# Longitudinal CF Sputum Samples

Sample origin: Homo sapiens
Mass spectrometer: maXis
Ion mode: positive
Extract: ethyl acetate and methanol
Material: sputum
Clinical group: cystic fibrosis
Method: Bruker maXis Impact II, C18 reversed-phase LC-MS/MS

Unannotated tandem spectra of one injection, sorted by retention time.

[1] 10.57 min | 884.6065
```
884.606; 999
184.072; 21
882.769; 20
519.497; 18
722.558; 17
```

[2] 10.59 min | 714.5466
```
184.073; 999
577.518; 109
337.271; 79
125.003; 72
714.537; 54
235.001; 46
185.079; 43
```

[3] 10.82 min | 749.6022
```
184.074; 999
605.548; 151
385.276; 129
606.554; 114
185.076; 95
361.273; 64
389.303; 62
```

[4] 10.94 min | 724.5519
```
722.554; 999
724.559; 145
184.073; 110
337.271; 74
```

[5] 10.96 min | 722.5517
```
722.552; 999
184.073; 604
185.076; 50
578.517; 27
337.271; 25
```

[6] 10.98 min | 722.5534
```
722.551; 999
184.073; 708
185.074; 65
337.271; 38
```

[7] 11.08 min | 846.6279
```
184.073; 999
146.983; 181
786.578; 149
785.539; 123
664.558; 115
185.081; 111
787.574; 111
844.601; 92
640.569; 85
808.013; 75
783.558; 73
789.613; 68
734.579; 60
309.271; 57
722.493; 56
780.554; 54
427.271; 52
639.592; 52
```

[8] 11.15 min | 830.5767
```
184.073; 999
830.573; 278
647.507; 174
185.078; 168
828.578; 112
648.504; 101
651.540; 85
707.521; 76
809.588; 72
826.664; 71
313.197; 68
826.539; 67
650.502; 65
827.670; 65
649.511; 64
146.980; 63
505.330; 63
530.418; 62
```

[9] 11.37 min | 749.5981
```
184.073; 999
385.273; 186
185.076; 147
361.271; 141
606.554; 105
746.588; 93
605.550; 92
709.383; 63
392.292; 51
386.276; 43
707.493; 43
611.526; 40
705.494; 40
```

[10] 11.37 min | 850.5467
```
184.071; 999
848.656; 232
782.567; 169
723.528; 101
299.060; 91
185.075; 87
146.980; 86
783.574; 75
790.570; 68
780.556; 65
780.512; 64
598.496; 55
846.628; 50
723.429; 47
372.091; 45
848.591; 45
643.612; 44
599.504; 43
```

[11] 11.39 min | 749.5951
```
184.073; 999
605.557; 160
385.276; 154
361.273; 142
185.078; 137
606.553; 126
364.265; 77
709.380; 62
386.274; 49
611.542; 46
705.472; 45
389.310; 43
117.066; 41
707.494; 40
```

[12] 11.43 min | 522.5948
```
522.591; 999
268.299; 205
256.264; 98
184.067; 42
278.202; 41
264.123; 39
282.279; 39
404.284; 33
284.334; 31
520.581; 29
507.531; 26
```

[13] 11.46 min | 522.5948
```
522.597; 999
268.297; 523
256.263; 133
269.301; 87
506.527; 74
255.126; 58
270.316; 47
112.117; 47
308.296; 46
257.255; 45
177.087; 42
184.072; 42
85.102; 38
268.835; 37
286.313; 32
262.255; 30
520.652; 28
```

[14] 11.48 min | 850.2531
```
355.071; 999
184.074; 748
371.101; 597
372.100; 327
299.062; 294
373.093; 283
781.553; 272
782.561; 269
297.081; 261
429.090; 256
223.062; 245
86.095; 244
356.069; 226
431.100; 219
445.116; 187
723.499; 174
224.066; 157
281.052; 140
```

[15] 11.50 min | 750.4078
```
709.377; 999
184.072; 839
711.383; 566
710.384; 489
712.388; 179
361.271; 171
385.271; 131
185.076; 110
606.550; 106
571.470; 78
146.980; 69
748.522; 66
203.181; 56
386.276; 55
549.485; 51
710.495; 50
611.547; 48
605.554; 46
```

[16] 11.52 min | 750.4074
```
709.380; 999
184.073; 588
711.381; 520
710.384; 447
712.381; 190
361.272; 137
385.272; 98
146.981; 55
605.560; 45
```

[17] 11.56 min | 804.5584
```
184.073; 999
146.983; 534
623.504; 380
747.496; 318
625.517; 309
749.510; 197
624.505; 136
748.490; 122
164.991; 105
601.541; 89
361.281; 82
185.075; 78
603.527; 69
757.546; 67
86.097; 64
659.539; 54
599.495; 53
602.543; 52
```

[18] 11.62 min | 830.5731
```
184.074; 999
185.075; 202
647.509; 128
775.520; 118
830.573; 92
104.108; 85
86.096; 82
613.597; 80
700.502; 74
574.327; 65
524.305; 60
146.978; 57
648.566; 55
648.495; 54
767.597; 53
828.617; 52
184.036; 50
625.515; 49
```

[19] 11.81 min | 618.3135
```
333.066; 999
521.226; 929
335.062; 792
315.055; 392
523.225; 382
615.573; 290
522.224; 268
334.074; 238
336.072; 225
317.056; 115
524.239; 109
113.066; 79
616.591; 79
580.289; 69
579.293; 67
201.021; 65
521.160; 64
615.462; 64
```

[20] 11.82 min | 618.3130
```
521.220; 999
333.067; 946
522.228; 503
523.225; 467
315.054; 347
335.065; 320
577.286; 301
615.581; 217
334.072; 213
616.592; 213
317.044; 193
316.062; 147
524.234; 111
163.146; 103
315.085; 99
579.294; 89
267.117; 81
318.065; 75
```

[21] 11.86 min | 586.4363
```
474.309; 999
418.247; 578
530.370; 475
475.320; 431
341.168; 120
531.370; 98
199.098; 89
586.433; 88
362.182; 79
570.528; 69
419.254; 69
363.189; 60
532.368; 59
193.198; 59
193.121; 58
165.088; 54
324.208; 52
568.567; 49
```

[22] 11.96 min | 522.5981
```
522.597; 999
184.070; 150
284.329; 118
133.086; 67
163.105; 57
167.979; 50
```

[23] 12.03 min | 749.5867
```
184.073; 999
361.272; 208
606.556; 111
605.553; 93
185.078; 78
392.292; 74
385.275; 71
711.395; 50
747.606; 49
710.375; 46
709.373; 43
119.082; 41
```

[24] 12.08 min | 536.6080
```
536.612; 999
282.280; 364
534.599; 305
212.245; 93
533.510; 93
161.133; 92
301.313; 85
432.287; 78
241.202; 70
337.198; 68
121.098; 67
533.334; 67
293.059; 66
311.283; 66
293.229; 65
256.264; 64
149.185; 63
280.125; 62
```

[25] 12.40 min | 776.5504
```
184.074; 999
597.483; 377
731.503; 309
721.476; 301
774.545; 296
146.978; 270
732.494; 126
575.495; 124
164.007; 115
733.500; 98
611.534; 96
463.217; 81
634.520; 77
120.970; 74
722.478; 71
361.275; 70
772.630; 68
598.516; 60
```

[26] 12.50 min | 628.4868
```
560.502; 999
561.501; 390
562.512; 269
264.268; 89
223.069; 88
355.066; 84
568.245; 81
266.290; 79
194.995; 76
369.221; 74
213.003; 71
265.157; 68
344.247; 67
495.235; 67
333.207; 66
543.383; 64
545.364; 64
373.087; 61
```

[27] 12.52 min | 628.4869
```
560.501; 999
561.504; 307
264.267; 116
531.395; 44
348.252; 43
180.077; 41
241.214; 41
```

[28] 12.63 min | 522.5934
```
522.599; 999
507.414; 101
193.078; 86
439.343; 67
184.074; 61
264.279; 59
265.268; 58
268.292; 56
249.157; 53
223.099; 48
145.999; 46
150.100; 42
508.420; 42
282.203; 39
432.270; 39
264.260; 38
```

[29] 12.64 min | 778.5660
```
184.073; 999
146.982; 725
721.476; 696
597.482; 563
723.489; 412
575.504; 267
775.537; 257
599.497; 252
722.478; 204
164.009; 194
732.498; 177
598.486; 164
731.497; 149
387.288; 118
577.517; 116
385.272; 95
339.286; 90
775.647; 88
```

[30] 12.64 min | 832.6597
```
832.661; 999
830.568; 195
184.071; 190
775.526; 142
652.533; 127
649.531; 105
651.548; 83
652.612; 81
187.079; 77
776.564; 73
630.560; 68
376.399; 67
493.242; 65
653.401; 65
773.499; 65
771.671; 60
205.196; 60
653.441; 60
```

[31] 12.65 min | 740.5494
```
184.073; 999
670.602; 212
146.979; 140
279.279; 134
671.612; 119
203.176; 115
681.471; 115
185.074; 103
186.083; 100
362.276; 91
738.631; 81
729.532; 73
161.133; 71
135.118; 69
737.591; 62
124.999; 62
379.272; 62
558.505; 62
```

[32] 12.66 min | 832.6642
```
832.659; 999
184.072; 192
830.584; 142
629.539; 121
774.558; 118
775.516; 117
647.503; 115
652.594; 109
830.534; 86
771.493; 85
185.081; 84
828.566; 81
758.541; 78
777.525; 75
155.041; 73
423.253; 72
506.361; 68
651.576; 65
```

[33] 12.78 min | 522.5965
```
522.596; 999
507.400; 120
184.076; 117
215.166; 75
139.074; 62
294.177; 62
191.063; 59
264.272; 56
415.307; 52
270.314; 50
299.310; 50
81.076; 44
```

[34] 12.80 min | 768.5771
```
184.074; 999
709.509; 123
768.586; 122
766.571; 115
164.008; 72
627.525; 64
707.496; 55
146.979; 54
563.532; 43
711.500; 40
```

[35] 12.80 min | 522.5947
```
522.593; 999
123.078; 76
251.127; 69
338.204; 64
123.040; 64
463.342; 56
251.086; 50
318.212; 50
184.069; 46
504.509; 46
251.181; 44
268.260; 44
465.338; 43
309.129; 42
267.225; 38
```

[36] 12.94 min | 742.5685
```
184.073; 999
605.552; 150
603.535; 128
742.573; 81
683.506; 74
185.076; 57
339.292; 42
```

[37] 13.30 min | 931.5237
```
931.523; 999
184.074; 497
286.990; 447
653.555; 252
651.527; 167
783.568; 142
654.553; 114
756.551; 104
283.018; 97
91.055; 83
782.894; 80
760.617; 78
723.489; 75
929.506; 74
344.946; 71
736.550; 68
325.007; 67
341.308; 66
```

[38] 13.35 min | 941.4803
```
359.166; 999
495.153; 275
341.302; 258
779.432; 245
184.072; 218
360.168; 216
361.165; 210
358.170; 205
627.533; 175
941.477; 153
637.242; 139
496.156; 133
274.090; 118
699.449; 118
659.219; 116
700.460; 113
204.082; 110
366.142; 103
```

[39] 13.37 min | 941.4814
```
359.164; 999
699.459; 318
495.158; 241
360.163; 212
627.540; 196
941.477; 152
341.299; 133
779.453; 125
497.163; 119
658.222; 105
366.137; 101
220.913; 74
628.553; 71
705.352; 71
185.175; 69
357.173; 67
331.233; 63
416.193; 62
```

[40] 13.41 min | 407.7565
```
339.217; 999
331.213; 953
335.171; 766
264.269; 672
181.025; 443
295.197; 406
355.196; 393
184.085; 366
166.068; 362
331.140; 325
312.027; 288
337.186; 281
359.248; 268
313.205; 262
358.240; 257
228.037; 253
256.858; 253
253.815; 246
```

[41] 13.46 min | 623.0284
```
623.027; 999
540.011; 559
464.287; 171
475.999; 170
401.089; 142
328.148; 136
558.009; 135
201.120; 134
480.243; 125
415.969; 120
120.079; 119
207.084; 116
301.125; 114
344.141; 113
330.042; 112
455.995; 111
205.069; 104
536.213; 104
```

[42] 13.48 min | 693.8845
```
693.881; 999
665.016; 336
120.081; 269
129.103; 208
136.077; 206
691.602; 193
629.333; 172
159.072; 170
688.352; 161
185.161; 151
659.098; 145
690.829; 145
664.848; 133
131.079; 126
655.250; 125
553.295; 123
663.784; 123
595.025; 119
```

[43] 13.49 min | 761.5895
```
184.073; 999
761.592; 277
758.566; 191
759.578; 120
86.096; 89
217.138; 86
586.718; 70
757.551; 67
719.387; 63
737.868; 58
175.095; 53
577.511; 52
370.200; 49
666.436; 45
653.572; 44
636.565; 44
527.978; 44
568.621; 42
```

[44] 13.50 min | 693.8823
```
693.882; 999
156.079; 286
691.692; 280
446.055; 267
610.291; 240
668.333; 229
691.936; 221
129.102; 211
664.835; 199
639.144; 197
643.410; 192
648.294; 188
575.053; 181
120.079; 180
637.419; 180
657.228; 180
691.100; 176
416.163; 175
```

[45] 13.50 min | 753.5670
```
361.271; 999
392.296; 425
612.540; 350
753.566; 168
611.538; 166
390.312; 165
733.150; 155
711.959; 154
393.293; 146
362.276; 145
187.107; 143
726.203; 140
307.296; 131
595.554; 125
693.304; 119
184.073; 118
613.553; 108
686.995; 108
```

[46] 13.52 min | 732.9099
```
184.073; 999
732.910; 554
339.288; 161
120.082; 152
589.561; 96
185.079; 90
728.673; 90
234.125; 81
544.326; 77
630.327; 72
535.319; 69
731.178; 68
86.100; 67
729.765; 67
730.761; 65
590.557; 58
545.333; 57
717.661; 56
```

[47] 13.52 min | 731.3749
```
184.074; 999
339.289; 228
589.555; 182
440.176; 161
337.281; 153
728.674; 152
728.901; 144
728.533; 135
725.412; 133
513.624; 131
393.299; 130
392.285; 128
658.843; 127
721.959; 127
728.399; 126
729.364; 124
307.305; 123
639.524; 119
```

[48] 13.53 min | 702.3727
```
184.074; 999
217.137; 493
129.102; 239
699.966; 216
699.600; 176
563.539; 158
185.077; 139
218.140; 135
172.116; 125
159.092; 122
699.765; 120
606.851; 115
245.126; 114
203.108; 108
669.292; 102
699.378; 102
337.274; 101
627.534; 101
```

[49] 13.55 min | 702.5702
```
184.072; 999
217.133; 216
643.997; 158
699.573; 152
337.271; 150
699.378; 140
663.139; 139
215.133; 131
632.838; 121
185.076; 121
692.754; 118
637.552; 113
592.818; 111
700.972; 111
261.127; 110
686.977; 109
670.441; 109
478.292; 106
```

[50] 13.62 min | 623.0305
```
623.033; 999
540.001; 575
558.017; 368
477.997; 266
475.994; 152
415.965; 110
501.728; 89
158.104; 87
81.003; 84
101.994; 77
215.920; 77
541.007; 76
260.192; 71
560.023; 71
393.966; 70
617.356; 70
197.130; 69
386.207; 69
```
